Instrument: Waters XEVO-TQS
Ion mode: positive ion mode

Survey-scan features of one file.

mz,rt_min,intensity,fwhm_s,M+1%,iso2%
834.866,9.49,1.8e7,13,-,-
834.802,9.49,1.7e7,13,-,-
834.546,9.49,1.6e7,22,-,-
831.346,9.49,1.6e7,16,-,-
835.122,9.49,1.5e7,13,-,-
834.674,9.49,1.4e7,19,-,-
542.478,9.49,1.3e7,22,-,-
542.606,9.49,1.2e7,25,-,-
835.058,9.49,1.2e7,13,-,-
542.158,9.49,1.2e7,22,-,-
542.350,9.49,1.1e7,44,-,-
542.670,9.49,1.0e7,16,-,-
833.778,9.54,2.6e7,19,-,-
834.994,9.54,1.5e7,13,-,-
834.930,9.54,1.4e7,13,-,-
570.323,9.65,3.3e7,35,-,-
570.515,9.65,3.2e7,38,-,-
570.643,9.65,2.8e7,38,-,-
570.835,9.65,1.7e7,51,-,-
571.091,9.65,1.6e7,38,-,-
570.899,9.65,1.5e7,22,-,-
569.875,9.65,1.5e7,25,-,-
571.219,9.65,1.5e7,28,-,-
571.475,9.65,1.5e7,28,-,-
571.411,9.65,1.5e7,22,-,-
571.283,9.65,1.4e7,22,-,-
571.347,9.65,1.4e7,28,-,-
571.155,9.65,1.4e7,19,-,-
570.963,9.65,1.4e7,32,-,-
571.027,9.65,1.2e7,32,-,-
571.667,9.65,1.1e7,19,-,-
571.539,9.81,1.4e7,22,-,-
842.035,9.81,1.3e7,13,-,-
842.291,9.81,1.2e7,19,-,-
841.971,9.81,1.2e7,16,-,-
842.227,9.86,1.5e7,22,-,-
842.355,9.86,1.3e7,16,-,-
842.099,9.86,1.3e7,19,-,-
754.218,9.86,1.3e7,19,-,-
842.419,9.86,1.2e7,13,-,-
842.611,9.86,1.1e7,19,-,-
842.483,9.86,1.1e7,16,-,-
754.282,9.86,1.1e7,22,-,-
754.474,9.91,1.3e7,16,-,-
754.346,9.91,1.2e7,13,-,-
754.154,9.91,1.1e7,16,-,-
754.026,9.91,1.1e7,16,-,-
754.410,9.91,1.1e7,22,-,-
842.675,9.91,1.0e7,16,-,-
768.300,9.97,1.3e7,13,-,-
782.573,10.02,1.5e7,19,-,-
768.236,10.02,1.4e7,13,-,-
782.125,10.02,1.4e7,19,-,-
768.556,10.02,1.3e7,13,-,-
768.172,10.02,1.2e7,13,-,-
768.364,10.02,1.2e7,13,-,-
782.061,10.02,1.2e7,22,-,-
834.354,10.02,1.0e7,16,-,-
782.509,10.07,1.5e7,19,-,-
782.253,10.07,1.5e7,19,-,-
796.847,10.07,1.4e7,25,-,-
795.887,10.07,1.3e7,16,-,-
782.189,10.07,1.3e7,16,-,-
781.997,10.07,1.1e7,13,-,-
834.290,10.07,1.1e7,19,-,-
834.162,10.07,1.0e7,19,-,-
782.381,10.12,1.6e7,22,-,-
782.445,10.12,1.6e7,22,-,-
782.317,10.12,1.6e7,19,-,-
782.637,10.12,1.5e7,25,-,-
797.743,10.12,1.2e7,22,-,-
709.798,10.12,1.1e7,142,-,-
796.527,10.18,2.0e7,28,-,-
796.655,10.18,2.0e7,32,-,-
796.463,10.18,1.9e7,32,-,-
796.335,10.18,1.9e7,25,-,-
796.399,10.18,1.9e7,28,-,-
796.271,10.18,1.9e7,32,-,-
796.143,10.18,1.8e7,32,-,-
796.015,10.18,1.8e7,25,-,-
796.207,10.18,1.8e7,28,-,-
796.591,10.18,1.7e7,32,-,-
796.079,10.18,1.7e7,28,-,-
796.719,10.18,1.6e7,28,-,-
795.951,10.18,1.6e7,16,-,-
796.911,10.18,1.5e7,25,-,-
796.783,10.18,1.4e7,25,-,-
797.679,10.18,1.4e7,19,-,-
797.551,10.18,1.3e7,16,-,-
796.975,10.18,1.3e7,16,-,-
797.359,10.18,1.1e7,19,-,-
797.231,10.18,1.1e7,25,-,-
686.947,10.18,1.0e7,38,-,-
797.103,10.23,1.2e7,13,-,-
797.807,10.23,1.2e7,19,-,-
797.039,10.23,1.0e7,19,-,-
536.845,10.23,1.0e7,35,-,-
810.224,10.28,1.7e7,28,-,-
810.352,10.28,1.6e7,38,-,-
810.480,10.28,1.6e7,32,-,-
810.416,10.28,1.6e7,22,-,-
810.672,10.28,1.6e7,22,-,-
810.288,10.28,1.6e7,32,-,-
810.608,10.28,1.5e7,25,-,-
824.561,10.28,1.4e7,19,-,-
810.160,10.28,1.3e7,35,-,-
797.871,10.28,1.3e7,19,-,-
824.177,10.28,1.2e7,28,-,-
810.096,10.28,1.2e7,28,-,-
686.563,10.28,1.1e7,104,-,-
810.736,10.33,1.4e7,22,-,-
824.497,10.33,1.4e7,22,-,-
810.032,10.33,1.3e7,19,-,-
824.433,10.33,1.3e7,25,-,-
537.037,10.33,1.2e7,38,-,-
824.305,10.33,1.2e7,28,-,-
824.049,10.33,1.2e7,19,-,-
537.165,10.33,1.1e7,28,-,-
537.229,10.33,1.1e7,32,-,-
621.914,10.33,1.0e7,57,-,-
536.973,10.33,1.0e7,92,-,-
535.693,10.39,1.5e7,253,-,-
824.369,10.39,1.2e7,25,-,-
537.101,10.39,1.0e7,79,-,-
824.241,10.44,1.1e7,19,-,-
824.625,10.44,1.1e7,19,-,-
760.427,10.44,1.0e7,54,-,-
535.501,10.55,1.2e7,187,-,-
534.221,10.55,1.1e7,63,-,-
536.461,10.55,1.0e7,57,-,-
622.298,10.55,1.0e7,28,-,-
710.374,10.55,1.0e7,57,-,-
535.821,10.60,1.6e7,240,-,-
535.757,10.60,1.5e7,259,-,-
536.141,10.65,1.5e7,225,-,-
577.876,10.70,1.1e7,35,-,-
612.249,10.76,1.3e7,269,-,-
570.899,10.86,1.2e7,70,-,-
535.565,10.91,1.3e7,240,-,-
537.165,11.07,1.1e7,32,-,-
686.627,11.07,1.0e7,51,-,-
537.037,11.13,1.4e7,38,-,-
536.333,11.13,1.3e7,168,-,-
534.285,11.13,1.2e7,51,-,-
326.626,11.23,1.1e7,234,-,-
536.269,11.28,1.3e7,256,-,-
612.313,11.34,1.2e7,231,-,-
542.606,11.34,1.0e7,60,-,-
612.377,11.39,1.2e7,171,-,-
536.397,11.49,1.1e7,120,-,-
612.441,11.49,1.0e7,66,-,-
687.011,11.49,1.0e7,63,-,-
609.369,11.60,1.1e7,114,-,-
388.784,11.65,1.0e7,171,-,-
516.810,11.76,1.2e7,85,-,-
513.673,12.02,1.0e7,51,-,-
267.794,12.07,1.1e7,76,-,-
430.393,12.13,1.0e7,152,-,-
389.040,12.39,1.0e7,136,-,-
687.075,12.87,1.0e7,76,-,-
